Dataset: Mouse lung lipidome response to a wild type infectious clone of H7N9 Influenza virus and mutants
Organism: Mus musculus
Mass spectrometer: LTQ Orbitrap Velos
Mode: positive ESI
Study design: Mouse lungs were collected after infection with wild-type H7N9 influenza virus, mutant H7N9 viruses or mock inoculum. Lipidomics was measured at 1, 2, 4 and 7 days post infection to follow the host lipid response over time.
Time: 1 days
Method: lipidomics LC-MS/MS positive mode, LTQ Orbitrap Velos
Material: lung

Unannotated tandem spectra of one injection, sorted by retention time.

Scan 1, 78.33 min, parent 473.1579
mass|INTENSITY %
100.1121|7
103.0752|19
109.1015|3
116.9679|16
123.0813|2
167.1547|5
175.8377|2
192.0823|2
195.0356|100
195.8967|2
237.0827|37
255.0646|2
361.1571|12
361.3997|2
363.1690|2
399.1984|2
417.2182|17
435.9907|2
455.8589|2

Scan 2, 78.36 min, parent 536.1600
mass|INTENSITY %
100.1122|8
147.0653|5
149.0449|63
167.0554|13
221.0842|13
223.0633|11
225.0432|4
239.0944|5
261.9061|4
263.9003|2
281.0512|83
299.0619|100
302.9083|6
304.9051|3
320.9197|9
322.9145|5
326.9661|8
341.0181|12
344.9764|27
355.0703|3
358.8440|12
359.0285|15
392.8510|4
415.0367|35
417.8572|40
433.8500|3
434.8618|3
451.8625|4
476.8704|25

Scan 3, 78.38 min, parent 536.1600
mass|INTENSITY %
280.9905|24
503.1130|32
517.4785|4
519.0726|100

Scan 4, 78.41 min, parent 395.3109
mass|INTENSITY %
95.0419|4
109.1025|6
111.1157|5
123.1077|6
125.0428|6
137.1027|5
151.1341|14
153.1452|5
165.1236|8
177.1623|3
179.1305|4
191.1574|6
193.0793|7
205.0791|4
207.2078|3
233.1361|4
235.2204|5
239.1636|4
263.2362|4
265.1888|3
267.2765|3
279.2854|3
281.2000|3
297.1250|3
307.1805|5
319.1860|4
335.1845|20
336.0659|4
337.1189|7
338.3234|3
349.2895|6
351.3923|4
359.3948|24
360.1865|3
377.2612|100
378.3258|10

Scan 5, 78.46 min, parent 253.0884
mass|INTENSITY %
95.0857|3
100.1123|6
108.9266|74
109.1013|4
116.9680|7
121.1015|2
123.0805|3
123.1171|2
126.9372|15
132.9630|20
137.0963|2
149.1325|3
150.9736|5
168.9840|100
195.0361|8
195.1012|3
197.1176|2
211.0309|16
211.1536|2
217.1582|2
235.1456|2
235.1641|2

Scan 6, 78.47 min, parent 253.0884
mass|INTENSITY %
123.0891|4
168.9965|11
177.1409|2
181.2002|2
193.0650|13
195.0962|19
197.1834|4
207.1768|6
210.9968|100
211.8040|2
217.2382|11
235.1814|61
236.2662|4

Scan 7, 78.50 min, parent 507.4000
mass|INTENSITY %
225.1039|3
251.1992|2
313.2251|2
321.1713|2
361.2464|3
375.3428|3
377.2656|2
391.3025|4
419.3504|5
433.3029|2
443.4981|3
445.3792|2
447.3258|15
448.4511|13
449.7095|19
450.4272|3
451.4553|2
461.4136|14
462.3289|100
463.2758|3
465.3285|5
471.4312|10
477.2755|2
488.4856|4
489.4237|92
490.3510|14

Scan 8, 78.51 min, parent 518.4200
mass|INTENSITY %
155.0533|4
169.1422|4
181.0353|4
252.1683|4
253.1573|4
256.0880|6
271.1730|4
308.3120|4
345.3506|5
367.8741|4
373.2811|4
383.3047|6
387.2953|5
388.3550|9
407.3353|5
418.4737|6
419.3551|58
424.2641|5
431.4990|8
441.4522|4
442.2456|7
444.2371|5
445.4317|5
447.2983|8
455.2456|15
458.4637|21
459.4350|10
460.4383|22
461.4084|11
473.3247|48
475.9703|4
482.4055|9
483.4161|16
499.6063|24
500.3898|100
501.3778|57

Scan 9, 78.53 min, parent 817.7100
mass|INTENSITY %
184.0077|100
184.9993|16
186.0727|8
632.5713|4
677.6964|3
687.4868|3
743.6602|5
757.6357|5
758.7592|2
759.6097|6
781.6591|2
782.7717|4
798.9050|6
799.7509|43
800.8292|9

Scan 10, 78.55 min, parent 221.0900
mass|INTENSITY %
90.9526|1
102.9525|1
104.9681|4
116.9681|2
118.9838|33
132.9993|2
136.9942|1
161.0306|29
179.0413|9
221.0880|100

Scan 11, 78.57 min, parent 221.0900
mass|INTENSITY %
109.1481|6
118.9775|4
125.0638|3
133.1529|3
135.1215|8
137.0371|3
138.1540|2
149.1849|5
151.1176|3
161.1084|37
163.1413|22
164.1014|10
165.1358|9
175.1464|15
176.0841|6
177.1732|8
179.1961|22
180.0992|3
193.1042|11
203.1391|100
204.1317|14

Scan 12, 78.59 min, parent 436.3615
mass|INTENSITY %
100.1180|71
113.0842|2
322.9158|5
324.0480|5
324.9305|6
337.2563|6
376.1910|6
377.4339|3
378.3313|4
379.2569|3
390.4426|6
391.2964|100
392.3220|2
400.4153|3
401.2697|4
417.4998|4
418.3273|27
419.3730|15

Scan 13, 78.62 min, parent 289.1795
mass|INTENSITY %
93.9652|2
106.0864|58
107.0897|17
109.1013|3
116.9091|15
124.9995|4
132.9036|3
144.9403|13
149.1333|3
161.0603|2
161.1319|2
162.9738|3
172.9715|100
173.9732|3
174.9145|71
174.9474|6
174.9704|7
179.0714|3
190.9816|4
194.2413|2
224.9675|4
226.0985|2
226.9597|4
227.2006|5
228.2040|23
229.0344|22
235.2612|2
246.9020|2
271.1696|5
271.2054|4
271.2436|4

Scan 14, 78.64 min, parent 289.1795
mass|INTENSITY %
88.0783|13
106.0938|60
107.0692|23
114.1064|5
117.1452|3
119.0725|3
127.1030|3
131.0764|3
149.1487|3
153.0698|6
161.1364|4
163.1368|10
170.9940|5
177.1268|5
191.1557|9
193.1295|7
201.2017|3
205.1902|6
215.1122|8
219.2760|7
226.2621|5
227.1295|11
228.1973|25
229.0038|79
230.2119|15
231.2369|12
243.2268|14
244.1615|4
247.2319|18
253.1973|7
254.1769|4
260.2709|4
261.2288|13
271.1796|100
272.1600|39
273.0290|3

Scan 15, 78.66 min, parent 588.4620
mass|INTENSITY %
141.9813|30
207.0878|5
265.0694|4
322.1105|7
325.0984|5
355.3789|5
401.3235|5
406.4047|4
430.3598|5
437.2043|5
441.2507|6
447.3312|5
453.2935|5
458.3025|8
470.2070|5
484.4729|8
489.4734|9
494.4821|8
500.4002|4
503.4678|5
511.4038|4
512.4453|6
527.7775|5
528.5342|9
529.7764|5
530.4269|27
531.5580|6
544.0390|5
545.0085|7
552.5015|6
553.3484|7
556.6902|6
560.4669|6
567.2496|7
570.4261|100
571.3682|52

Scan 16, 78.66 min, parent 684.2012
mass|INTENSITY %
100.1121|9
147.0653|3
149.0448|34
167.0560|7
197.0787|2
209.0104|2
221.0839|42
223.0626|5
225.0426|28
239.0945|16
267.0003|2
281.0514|12
285.0096|22
299.0612|15
341.0177|66
355.0695|64
359.0282|100
373.0894|2
400.9857|12
418.9964|6
429.0885|32
475.0033|4
489.0486|2
569.4007|6

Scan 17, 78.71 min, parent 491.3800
mass|INTENSITY %
123.1134|3
151.1760|3
169.1006|3
191.1227|2
193.1099|3
237.1197|3
255.2278|4
307.3837|3
309.1414|3
331.2888|3
333.3289|3
337.3290|2
373.4453|3
377.4136|4
391.2335|7
392.3985|12
393.3484|3
403.3476|8
415.2760|4
417.3029|7
431.3640|16
432.0293|3
433.3529|19
434.1724|3
435.2229|6
445.4363|4
446.4798|4
447.3737|3
455.3780|11
457.3569|2
473.4069|100
474.3701|9
482.2167|3
482.9128|10

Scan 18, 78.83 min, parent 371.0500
mass|INTENSITY %
106.0865|3
116.9680|14
159.0149|2
192.8971|2
195.0359|100
268.9498|8
285.0096|8
310.9969|10
329.0073|12
353.0437|4
355.0694|8
371.0540|5

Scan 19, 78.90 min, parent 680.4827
mass|INTENSITY %
313.0946|3
371.1994|2
423.1440|3
451.2547|3
536.2864|2
545.4901|3
550.3778|5
568.2587|6
581.5503|3
585.7667|2
604.6951|3
606.5544|2
608.4343|3
617.6035|5
619.4677|2
620.4569|9
621.5438|3
622.5013|7
623.6428|6
624.4703|32
635.0853|2
638.8101|2
645.2186|9
661.8683|9
662.4946|100
663.5427|25
672.0735|2

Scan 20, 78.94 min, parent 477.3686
mass|INTENSITY %
123.0358|5
137.0549|5
151.1264|5
181.0848|3
193.1459|3
195.0858|4
197.1043|4
221.0562|5
225.0952|3
239.1222|3
289.1775|3
295.1051|3
305.2165|3
319.1393|4
321.2546|3
329.1738|4
335.4019|3
347.2665|6
365.3170|6
369.1536|4
370.1971|9
371.0938|2
377.3989|3
389.3260|4
403.2028|13
413.4657|3
415.3016|4
417.2189|16
418.2350|6
419.3019|16
420.4780|3
441.4459|11
444.1972|3
449.5086|3
459.3414|100
460.2968|63

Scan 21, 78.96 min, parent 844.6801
mass|INTENSITY %
183.9913|100
184.9760|5
524.4014|2
655.7229|2
659.8041|4
690.7494|2
703.6951|2
744.6542|2
784.8334|7
785.8783|2
786.7417|3
808.8180|4
809.8413|2
826.1256|5
826.9008|32
827.8204|8

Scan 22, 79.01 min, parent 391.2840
mass|INTENSITY %
113.0875|33
149.0050|96
166.9703|19
261.1966|17
279.1418|100
373.2782|12
374.2805|3

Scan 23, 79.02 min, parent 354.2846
mass|INTENSITY %
103.0447|100
175.0326|68
337.2405|31

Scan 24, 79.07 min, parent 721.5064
mass|INTENSITY %
100.1122|10
130.1137|4
169.1326|5
172.0386|5
184.0731|100
185.0764|14
209.9692|5
242.2067|4
242.2154|4
307.2075|5
329.6959|5
355.3938|5
381.0939|6
517.2419|6
612.1816|5

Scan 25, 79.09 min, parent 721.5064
mass|INTENSITY %
184.0425|43
397.3726|13
408.2140|9
433.3400|8
439.0184|11
449.0134|9
475.2107|13
489.3990|8
515.3837|9
531.4869|9
535.2982|13
547.5967|9
575.4620|12
581.4279|8
591.3348|27
597.6150|8
603.5864|10
604.5685|10
605.4749|13
619.4857|8
623.6527|7
627.4215|8
633.4913|21
647.5551|12
659.7194|10
661.5220|87
664.6592|8
665.4578|10
675.4769|13
676.8247|9
677.4519|9
686.6504|11
689.5737|12
702.9513|16
703.7080|100
704.6226|18

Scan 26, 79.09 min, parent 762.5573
mass|INTENSITY %
100.1122|100
184.0732|72
185.0769|3
495.2661|8
551.3277|16
607.3908|12
663.4541|3

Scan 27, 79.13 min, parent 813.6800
mass|INTENSITY %
183.9740|100
628.6440|6
754.1635|4
755.7784|4
795.7881|39
796.6786|5

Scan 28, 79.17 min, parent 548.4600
mass|INTENSITY %
141.0872|4
195.0073|4
209.1494|5
296.3348|5
305.1550|10
306.1223|20
341.3108|6
345.2840|6
376.3337|4
417.2425|13
418.3354|15
431.3965|7
447.1717|5
448.4072|19
449.3683|47
454.3127|4
461.3726|8
472.4713|6
474.3804|7
475.4492|19
485.4372|6
488.4282|19
489.4482|9
490.3908|18
493.2698|5
502.5512|7
503.4754|7
504.5087|7
512.4469|9
513.2943|14
516.2784|5
529.8795|22
530.5045|100
531.5231|50
532.5465|4
539.7956|6

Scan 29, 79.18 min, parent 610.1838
mass|INTENSITY %
100.1121|6
149.0447|18
167.0549|3
221.0840|29
225.0428|3
239.0944|14
266.9985|6
281.0508|17
283.2629|9
285.0095|33
299.0615|21
344.9762|6
355.0695|100
400.9839|12
415.0364|9
418.9951|7

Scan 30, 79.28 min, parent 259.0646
mass|INTENSITY %
109.1397|6
117.0648|3
120.9683|2
123.1004|15
125.0214|7
127.0321|5
129.0478|4
137.1474|4
138.9970|2
140.1239|4
141.1816|3
147.1369|9
148.0140|3
152.1857|5
156.9750|13
159.0542|12
161.0287|5
168.0364|9
170.1820|5
173.1833|9
175.1955|20
181.0206|4
183.0490|4
185.1190|14
199.1493|25
201.1910|18
203.1665|20
213.1982|10
215.1891|7
216.1530|8
217.1381|48
218.1692|4
223.2067|3
231.2014|28
241.1569|100
242.1673|50

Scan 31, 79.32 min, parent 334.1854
mass|INTENSITY %
95.1288|12
109.1070|26
111.1532|24
113.0639|36
115.1314|37
123.1047|19
127.0530|7
129.0576|6
131.1566|9
139.0594|8
141.1599|14
145.1032|10
149.1412|6
155.1964|16
157.1359|9
159.1340|6
167.0527|21
169.0494|26
171.0860|37
183.1188|9
187.0431|16
191.0549|6
194.1825|5
204.2577|7
206.1528|6
218.2743|5
257.2290|10
271.2560|11
274.2478|29
276.2242|10
289.2658|13
292.1852|9
298.3680|10
299.1710|34
316.1377|100
317.1480|87

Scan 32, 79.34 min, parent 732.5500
mass|INTENSITY %
183.9860|100
407.3723|4
496.4625|2
591.6326|6
602.6172|2
647.3668|2
670.9338|3
672.4994|6
673.6245|2
674.6238|4
687.7278|2
688.5598|2
696.6663|3
714.0817|6
714.7252|30
715.5760|32

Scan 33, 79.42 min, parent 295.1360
mass|INTENSITY %
95.0961|2
109.1195|3
123.0961|9
137.0885|8
141.0843|3
149.0564|8
151.1425|6
157.0659|2
159.1500|4
165.1003|5
167.1869|2
177.0611|6
179.1572|5
183.0816|4
193.1257|3
195.1150|2
207.0470|10
219.2780|2
221.0930|9
235.0482|14
237.0904|100
237.7982|12
239.1799|2
249.1931|3
251.2458|2
253.1929|10
259.2265|13
267.2065|8
276.2292|4
277.1730|93
278.1207|12

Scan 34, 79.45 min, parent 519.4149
mass|INTENSITY %
123.1593|6
151.1115|4
183.0835|3
233.2816|3
237.0964|3
239.1918|3
255.1338|3
281.1476|4
291.3193|4
297.1995|4
311.1924|4
313.2179|6
347.2245|3
365.2084|4
387.2203|8
389.3356|9
407.3301|5
419.3529|5
420.4157|7
430.9119|3
443.3292|11
445.2544|9
447.3600|5
455.3626|4
458.3974|3
459.2419|20
461.3695|16
462.3752|4
463.4026|4
474.2364|5
476.5309|3
477.4800|3
501.3741|100
502.4315|24
503.1711|9
511.2503|3

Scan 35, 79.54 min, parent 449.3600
mass|INTENSITY %
86.1059|13
99.0953|21
100.0997|15
101.1113|2
123.1149|3
137.1735|3
141.1075|74
142.1019|65
148.9646|5
149.9964|3
151.1196|3
219.2155|2
277.2308|3
289.2354|39
290.1566|92
291.1467|100
305.2168|4
307.2498|7
308.2139|27
309.2129|32
333.3558|2
335.3188|3
345.1440|2
349.3243|2
361.3727|8
389.3508|13
391.3662|7
392.3270|3
393.3546|3
403.4821|8
407.4785|4
413.3292|11
414.2881|3
431.4160|72
432.4494|7
433.1583|15

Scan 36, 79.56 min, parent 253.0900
mass|INTENSITY %
100.1122|5
108.9266|43
109.1013|2
116.9679|5
123.0803|2
126.9371|10
132.9629|15
150.9736|4
168.9840|100
177.1273|2
195.0359|7
195.1008|2
211.0307|21
211.1530|3
217.1586|3
235.1669|4

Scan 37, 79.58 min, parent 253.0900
mass|INTENSITY %
123.0756|2
153.0371|3
168.9733|6
179.1125|3
189.1803|2
193.0208|15
195.1373|22
197.1933|3
207.1550|4
209.1445|2
211.0002|100
217.1555|13
218.1518|2
225.2269|2
235.1372|45
236.2064|3

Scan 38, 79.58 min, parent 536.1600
mass|INTENSITY %
100.1121|9
147.0654|4
149.0448|52
167.0551|11
221.0843|12
223.0633|12
225.0432|2
239.0944|5
281.0511|86
297.0822|3
299.0617|100
302.9085|4
304.9030|2
320.9200|7
322.9155|4
326.9649|5
341.0176|11
344.9759|14
358.8440|5
359.0282|16
415.0365|63
417.8569|24
433.8508|4
434.8584|4
451.8618|5
476.7593|2
476.8701|41
503.1073|8

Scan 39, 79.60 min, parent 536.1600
mass|INTENSITY %
280.9970|21
476.6558|3
477.9972|2
503.0961|36
517.6027|4
519.0948|100
520.0350|2

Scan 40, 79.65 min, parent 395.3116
mass|INTENSITY %
109.1144|9
123.0632|8
125.0996|5
137.0572|7
151.1372|17
165.0886|11
179.1651|5
183.0332|3
191.1737|4
193.1134|5
207.1446|4
221.1273|3
223.1498|4
233.2634|3
235.2437|5
237.1897|4
241.2852|3
261.3138|4
265.1323|3
275.2349|3
277.2566|4
293.2095|5
295.2115|4
296.1470|3
303.3700|3
307.2135|6
317.3236|4
319.1379|4
333.3764|3
335.2559|18
337.2609|9
349.3214|5
350.3043|4
359.2625|26
377.2689|100
378.1732|14
